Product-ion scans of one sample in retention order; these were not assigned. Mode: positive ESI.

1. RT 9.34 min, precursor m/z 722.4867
mzs = [686.4312, 685.4312, 665.4453, 664.4566, 663.4509, 608.3945, 607.3911, 553.3247, 552.3200, 551.3266, 496.2678, 495.2643, 440.2062, 439.2035, 410.8362, 383.1428, 363.1754, 336.2510, 328.0822, 327.0786, 307.1156, 251.0488];
intensities = [4.53, 10.59, 7.08, 50.49, 100.00, 4.72, 29.37, 3.71, 6.60, 7.99, 16.76, 57.67, 12.66, 33.79, 2.41, 12.42, 2.75, 2.55, 8.04, 37.84, 4.33, 8.23];

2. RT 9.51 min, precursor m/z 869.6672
mzs = [869.6675, 867.9877, 867.7434, 867.6909, 866.7191, 865.7078, 848.6812, 613.4330, 594.2820, 593.2772, 534.2498, 533.2504, 461.2288, 446.2083, 366.2662, 311.3010, 284.2679, 283.2622, 256.2330, 89.0625];
intensities = [100.00, 0.52, 0.72, 0.71, 1.76, 1.92, 0.52, 0.53, 1.18, 0.87, 0.67, 1.46, 0.61, 0.53, 0.53, 0.73, 3.95, 6.74, 0.74, 0.59];

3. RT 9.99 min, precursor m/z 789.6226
mzs = [789.6221, 787.5854, 786.6753, 748.5653, 579.3892, 499.3549, 419.3807, 346.2233, 340.2404, 321.2750, 311.2892, 310.2925, 309.2773, 284.2607, 283.2621, 281.2461, 276.2438, 257.1699, 177.1154, 125.0006, 117.0895, 93.0691];
intensities = [100.00, 0.74, 2.03, 0.70, 0.68, 0.67, 0.77, 0.81, 0.79, 0.81, 1.86, 1.59, 3.24, 0.75, 1.30, 0.65, 0.70, 0.65, 0.70, 0.77, 1.26, 1.44];

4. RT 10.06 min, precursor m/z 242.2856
mzs = [242.2893, 220.9323, 130.0561, 85.1035];
intensities = [100.00, 11.40, 13.16, 13.60];

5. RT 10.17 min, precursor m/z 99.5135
mzs = [98.0093, 97.0109, 96.0100, 89.9430, 88.0076];
intensities = [10.99, 100.00, 21.46, 12.56, 29.05];

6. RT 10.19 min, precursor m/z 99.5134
mzs = [98.0067, 97.0104, 96.0104, 93.9578, 90.9454, 89.0048, 88.0046, 87.0057, 78.0011];
intensities = [20.00, 100.00, 54.39, 3.64, 5.45, 11.21, 23.94, 52.29, 8.03];

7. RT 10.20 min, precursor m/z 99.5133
mzs = [98.0077, 97.0103, 96.0107, 95.9703, 92.9470, 89.9538, 88.0051, 87.0057, 84.9473, 79.9963, 74.9388];
intensities = [12.22, 100.00, 54.00, 5.43, 5.73, 4.22, 21.42, 71.34, 4.98, 7.84, 5.28];

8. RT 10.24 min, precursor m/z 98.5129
mzs = [97.0104, 96.0105, 95.0122, 93.0463, 90.9461, 88.0091, 87.0046, 86.9178, 86.0097, 77.9987, 77.0182, 74.9377];
intensities = [20.31, 81.05, 9.82, 3.72, 3.16, 13.10, 100.00, 2.14, 17.04, 5.30, 3.39, 3.84];

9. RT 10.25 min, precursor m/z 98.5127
mzs = [97.0091, 96.0098, 95.0111, 94.0565, 93.1041, 90.9475, 87.0042, 86.0078];
intensities = [16.43, 100.00, 20.86, 5.35, 3.65, 3.65, 67.68, 20.73];

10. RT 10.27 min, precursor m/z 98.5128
mzs = [97.0109, 96.0110, 95.0103, 90.9487, 88.0054, 87.0613, 87.0048, 86.9543, 78.0002];
intensities = [25.15, 100.00, 8.18, 8.39, 5.45, 7.97, 68.75, 2.52, 19.49];

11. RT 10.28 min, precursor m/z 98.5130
mzs = [97.0111, 96.0100, 95.0117, 88.9513, 87.0054, 86.0069, 77.9974];
intensities = [10.91, 100.00, 12.44, 6.60, 88.09, 10.15, 7.36];

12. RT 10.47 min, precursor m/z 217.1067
mzs = [217.1037, 203.8643, 202.9785, 186.9871, 171.9271, 159.9684, 155.9772, 153.9563, 146.9632, 137.9862, 132.9634, 117.9728, 114.9729];
intensities = [100.00, 10.19, 11.57, 15.28, 14.36, 25.46, 22.22, 21.30, 33.33, 17.59, 11.57, 14.36, 15.73];

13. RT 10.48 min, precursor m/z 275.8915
mzs = [269.8145, 268.8831, 254.9520, 253.8856, 236.9475, 232.9328, 231.9349, 216.9458, 213.9216, 205.1963, 203.9407, 202.8744, 201.9278, 186.9362, 183.9161, 180.8948, 172.8722, 169.9332, 159.0760, 128.8719, 91.9787, 84.9578];
intensities = [15.14, 17.90, 31.64, 31.64, 15.14, 17.43, 46.34, 21.56, 100.00, 14.67, 46.78, 16.05, 20.18, 46.78, 25.68, 27.98, 16.97, 30.27, 15.14, 16.52, 15.14, 14.67];

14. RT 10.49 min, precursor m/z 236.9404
mzs = [232.9314, 231.9302, 221.8968, 213.9248, 213.9011, 210.9196, 205.9335, 204.9457, 203.9370, 201.9231, 193.9232, 186.9369, 183.9143, 178.9309, 172.9741, 169.9317, 169.8988, 168.9264, 167.9161, 159.9678, 143.9858, 140.9427];
intensities = [9.86, 21.83, 16.20, 100.00, 8.45, 7.75, 7.51, 15.03, 24.41, 27.00, 8.69, 27.71, 36.87, 7.98, 10.80, 21.13, 7.51, 10.80, 8.45, 14.09, 7.98, 7.75];

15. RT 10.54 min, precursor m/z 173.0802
mzs = [173.0791, 167.9738, 155.9748, 154.9670, 153.9555, 150.0142, 148.9780, 143.9791, 132.0084, 130.9702, 129.9960, 128.9382, 125.9616, 122.0226, 118.9139, 110.9738, 107.9513, 103.9510, 102.9503, 90.9497, 90.9078, 85.9430];
intensities = [21.13, 8.64, 10.68, 7.95, 23.86, 30.00, 100.00, 7.73, 14.77, 15.45, 8.64, 8.64, 37.28, 11.36, 10.46, 10.00, 22.28, 8.18, 16.14, 15.00, 9.77, 7.95];

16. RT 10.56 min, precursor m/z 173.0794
mzs = [173.0778, 167.9802, 163.9771, 155.9761, 154.9638, 150.0167, 148.9768, 143.9933, 143.9738, 137.9764, 132.0058, 131.9517, 130.9655, 125.9668, 114.9492, 113.9661, 112.9576, 107.9468, 102.9461, 96.9400, 89.9380, 85.9464];
intensities = [14.69, 12.31, 8.64, 19.43, 8.42, 16.85, 100.00, 7.34, 11.23, 7.13, 23.97, 12.52, 34.99, 42.77, 6.91, 7.78, 14.69, 8.86, 14.47, 7.13, 14.90, 6.48];

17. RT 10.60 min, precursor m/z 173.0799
mzs = [173.0832, 167.9716, 155.9739, 153.9592, 150.9646, 150.0134, 149.9626, 149.0261, 148.9785, 143.9753, 140.9517, 131.9560, 131.9306, 130.9684, 126.9688, 125.9636, 123.1189, 118.9436, 117.9827, 109.9565, 102.9483, 99.0064];
intensities = [52.39, 10.16, 31.42, 18.41, 14.28, 55.22, 10.47, 13.96, 100.00, 35.55, 10.16, 9.52, 12.70, 27.61, 10.16, 17.46, 12.70, 11.11, 12.38, 9.52, 18.41, 11.74];

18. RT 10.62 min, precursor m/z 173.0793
mzs = [173.0804, 167.9717, 164.9923, 155.9758, 151.9624, 150.0100, 149.9584, 149.9368, 149.0058, 148.9769, 144.9815, 143.9771, 140.9523, 132.0035, 131.9515, 130.9668, 125.9601, 109.9700, 107.9532, 102.9490, 89.9541, 89.9347];
intensities = [85.84, 17.50, 15.42, 21.67, 11.66, 29.17, 13.75, 28.34, 15.42, 100.00, 18.75, 29.59, 13.33, 18.33, 11.66, 49.58, 13.75, 20.42, 16.66, 17.50, 16.25, 18.33];

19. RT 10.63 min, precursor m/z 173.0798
mzs = [155.9831, 154.9706, 150.0171, 149.9780, 149.9411, 148.9785, 141.9738, 137.9703, 131.9283, 125.9612, 122.0194, 113.9404, 107.9823, 107.9510, 107.9108, 106.8673, 104.0311, 104.0109, 102.9500, 84.9598, 83.9295, 81.0698];
intensities = [34.38, 12.89, 13.67, 17.19, 22.27, 100.00, 18.75, 13.28, 12.50, 23.83, 16.80, 14.84, 8.98, 25.00, 8.98, 11.33, 17.19, 13.28, 14.45, 22.27, 11.72, 16.80];

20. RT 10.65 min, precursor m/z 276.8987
mzs = [254.9502, 253.8910, 251.0671, 251.0286, 237.8797, 234.9558, 231.9353, 214.9232, 213.9251, 212.9368, 211.9305, 203.9379, 195.9137, 187.8604, 186.9387, 183.9128, 169.9345, 168.9270, 167.9409, 127.8705, 100.9909, 86.0993];
intensities = [12.34, 18.99, 14.66, 13.33, 15.33, 22.34, 29.32, 11.66, 100.00, 11.66, 17.33, 22.34, 15.66, 15.33, 26.66, 23.00, 26.66, 15.33, 11.33, 26.34, 16.66, 16.00];

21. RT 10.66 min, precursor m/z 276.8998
mzs = [268.9189, 254.9461, 253.8820, 231.9384, 229.9409, 226.8939, 215.8999, 214.8733, 213.9213, 204.9504, 203.9396, 201.9214, 197.8925, 195.9071, 190.9583, 186.9350, 183.9182, 177.8680, 169.9352, 167.9209, 155.9742, 135.1572];
intensities = [20.84, 22.50, 18.33, 81.25, 23.75, 32.50, 25.00, 17.08, 100.00, 34.59, 88.77, 22.08, 16.66, 17.50, 18.33, 17.92, 38.33, 29.17, 63.33, 35.42, 15.00, 21.25];

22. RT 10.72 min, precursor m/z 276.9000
mzs = [270.1937, 255.9416, 237.9333, 234.8659, 231.9307, 231.8950, 217.9913, 213.9273, 212.0860, 209.9511, 203.9411, 203.1370, 199.9270, 193.9170, 186.9413, 184.9798, 183.9098, 179.8806, 169.9387, 168.9250, 107.0846, 81.0313];
intensities = [16.86, 16.86, 12.65, 18.01, 19.15, 11.11, 13.02, 100.00, 13.02, 16.09, 52.10, 21.46, 18.01, 15.32, 26.83, 11.49, 12.65, 19.54, 16.09, 23.38, 16.48, 13.02];

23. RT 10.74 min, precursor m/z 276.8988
mzs = [253.8792, 252.8765, 237.8862, 236.9408, 231.9337, 229.9450, 224.9326, 219.9347, 215.9006, 213.9243, 203.9410, 191.8804, 183.9125, 181.9716, 180.9669, 179.9265, 169.9334, 166.9882, 163.8884, 145.8772, 119.9584, 117.9696];
intensities = [16.96, 15.22, 12.81, 16.96, 32.86, 13.15, 12.11, 15.22, 23.54, 100.00, 44.97, 12.46, 35.30, 13.15, 12.46, 13.84, 33.57, 12.11, 21.45, 11.77, 11.42, 13.84];

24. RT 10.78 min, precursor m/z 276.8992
mzs = [254.9456, 254.8823, 253.8812, 241.8792, 236.9408, 231.9445, 226.8885, 213.9268, 204.9494, 203.9358, 201.9244, 197.8873, 189.8762, 185.9626, 185.9308, 183.9117, 179.8837, 169.9356, 167.9384, 150.9147, 127.8692, 114.9677];
intensities = [17.24, 14.17, 48.66, 14.56, 16.86, 46.36, 19.15, 100.00, 22.61, 28.74, 16.86, 12.65, 11.88, 12.65, 21.46, 43.68, 31.81, 39.84, 13.42, 12.65, 17.24, 11.49];

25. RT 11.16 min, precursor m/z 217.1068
mzs = [217.1078, 185.1662, 176.9553, 163.9766, 160.0345, 153.9456, 149.0144];
intensities = [100.00, 9.61, 4.67, 8.51, 8.24, 10.99, 5.77];

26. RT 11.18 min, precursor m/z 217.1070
mzs = [217.1052, 182.9965, 180.8918, 173.0835, 152.9312, 151.9361, 133.9295, 113.9639];
intensities = [100.00, 6.90, 5.75, 7.76, 10.06, 8.04, 10.35, 9.20];

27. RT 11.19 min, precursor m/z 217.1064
mzs = [217.1055, 212.9533, 198.1777, 193.9746, 176.9869, 174.9501, 151.9375, 150.9818, 149.9784, 148.1504, 146.9657, 137.9218, 134.9783, 133.9325, 112.0756];
intensities = [100.00, 8.90, 6.81, 10.73, 7.33, 7.33, 8.90, 9.69, 9.95, 14.39, 12.83, 8.90, 8.37, 17.02, 9.42];

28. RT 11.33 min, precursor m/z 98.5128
mzs = [96.5113, 96.0097, 95.5126, 89.5062, 87.9973, 87.5051, 87.1628, 87.0038];
intensities = [15.00, 100.00, 13.33, 10.42, 21.67, 42.92, 19.17, 87.94];

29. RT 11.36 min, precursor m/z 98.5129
mzs = [96.0094, 90.9463, 87.0061, 86.0052];
intensities = [100.00, 5.21, 51.03, 10.16];

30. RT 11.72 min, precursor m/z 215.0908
mzs = [215.0895, 174.9647, 172.0710, 149.9437, 137.0340, 121.0904, 119.0860, 97.0676, 88.0750];
intensities = [100.00, 5.49, 4.99, 9.72, 6.23, 3.49, 7.73, 6.48, 6.98];

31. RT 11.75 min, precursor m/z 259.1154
mzs = [259.1158, 231.1566, 226.8947, 203.1792, 148.9903, 128.1045];
intensities = [100.00, 14.12, 7.06, 11.58, 10.45, 6.21];

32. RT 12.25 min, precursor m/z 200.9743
mzs = [200.9766, 194.9951, 182.9606, 178.9551, 177.9538, 176.9758, 175.9963, 175.1253, 175.0016, 165.9678, 159.9500, 156.9857, 155.9765, 138.9706, 137.9665, 133.9737, 133.0600, 132.9606, 114.9462, 113.9432, 101.9416];
intensities = [100.00, 10.00, 29.69, 7.57, 22.73, 15.45, 8.18, 9.09, 7.88, 7.28, 20.30, 43.33, 47.27, 8.18, 7.88, 9.70, 10.00, 27.59, 6.67, 9.09, 10.00];

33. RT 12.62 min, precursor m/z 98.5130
mzs = [96.9707, 96.0960, 96.0094, 95.0122, 90.9485, 88.9415, 88.0035, 87.0752, 87.0048, 86.0069, 81.9979, 78.0010, 74.9588];
intensities = [1.26, 4.12, 100.00, 17.53, 5.15, 3.44, 5.04, 4.12, 67.33, 10.19, 4.58, 5.50, 4.81];

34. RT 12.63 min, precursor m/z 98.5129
mzs = [97.0032, 96.1081, 96.0915, 96.0651, 96.0108, 95.0763, 95.0117, 90.9523, 88.0050, 87.0042, 86.0070];
intensities = [5.05, 2.17, 2.29, 3.13, 100.00, 3.13, 16.85, 3.97, 3.49, 38.62, 12.63];

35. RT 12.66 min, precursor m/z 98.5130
mzs = [97.0113, 96.1002, 96.0104, 95.0124, 90.9487, 87.0058, 77.0008, 74.9538, 74.9375];
intensities = [63.67, 3.29, 100.00, 14.15, 19.51, 86.72, 4.03, 7.81, 3.54];

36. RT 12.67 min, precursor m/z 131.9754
mzs = [131.9766, 129.9810, 128.0204, 127.9745, 126.9753, 121.9674, 116.9751, 113.9601, 109.0175, 107.0136, 97.0129, 90.9453];
intensities = [100.00, 14.78, 41.75, 30.44, 21.74, 29.57, 34.79, 73.05, 12.18, 30.44, 51.32, 37.40];

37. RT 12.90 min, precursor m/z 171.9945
mzs = [165.9528, 150.0134, 149.9397, 148.9783, 146.9813, 143.9747, 137.9608, 131.9766, 130.9857, 130.9657, 130.0077, 128.9552, 116.9359, 113.9607, 112.9562, 109.9641, 107.9507, 104.0078, 90.9472, 89.9400, 88.9567, 84.9608];
intensities = [5.78, 11.91, 13.72, 100.00, 8.30, 21.30, 7.94, 14.44, 12.63, 28.88, 33.94, 9.75, 13.35, 10.83, 14.07, 15.88, 49.10, 15.16, 11.91, 53.42, 16.60, 30.69];

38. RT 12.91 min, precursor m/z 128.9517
mzs = [128.9507, 124.9662, 118.9654, 114.9722, 111.9264, 88.9682, 86.0689];
intensities = [52.88, 4.86, 5.77, 100.00, 5.77, 9.12, 10.03];

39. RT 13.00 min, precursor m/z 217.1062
mzs = [217.1094, 215.0913, 212.9487, 201.9208, 199.1086, 195.9304, 190.9260, 180.8937, 176.9733, 176.9455, 175.9817, 157.9848, 155.9763, 151.9405, 131.9899, 129.9761, 126.9711, 97.9701, 92.8970, 90.9469, 87.0452];
intensities = [100.00, 12.29, 13.11, 15.58, 9.84, 13.11, 15.98, 9.01, 9.42, 10.25, 29.52, 4.92, 13.11, 16.81, 10.66, 18.44, 14.76, 11.88, 13.11, 17.63, 12.29];

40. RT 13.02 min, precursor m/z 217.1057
mzs = [217.1066, 213.9209, 205.8952, 198.8953, 198.1599, 197.8840, 175.9807, 166.0844, 163.9753, 151.9321, 150.9362, 146.9568, 132.9354, 127.9839, 119.0033, 84.0899];
intensities = [100.00, 5.96, 13.79, 20.07, 6.59, 7.21, 12.23, 10.03, 10.97, 18.49, 7.84, 9.72, 5.02, 11.60, 14.73, 9.41];

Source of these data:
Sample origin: Homo sapiens
MS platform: maXis
Preparation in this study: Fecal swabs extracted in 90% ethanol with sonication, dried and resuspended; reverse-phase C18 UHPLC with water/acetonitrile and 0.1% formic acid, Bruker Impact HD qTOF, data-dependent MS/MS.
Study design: Human fecal swab extracts from a citizen-science cohort were profiled by untargeted LC-MS/MS to explore the stool metabolome. Samples were chosen to contrast antibiotic use history and the number of different plants eaten per week. Swab and solvent blanks were run alongside the samples.
Sample: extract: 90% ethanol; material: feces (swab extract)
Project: AMG 500 09202016
Accession: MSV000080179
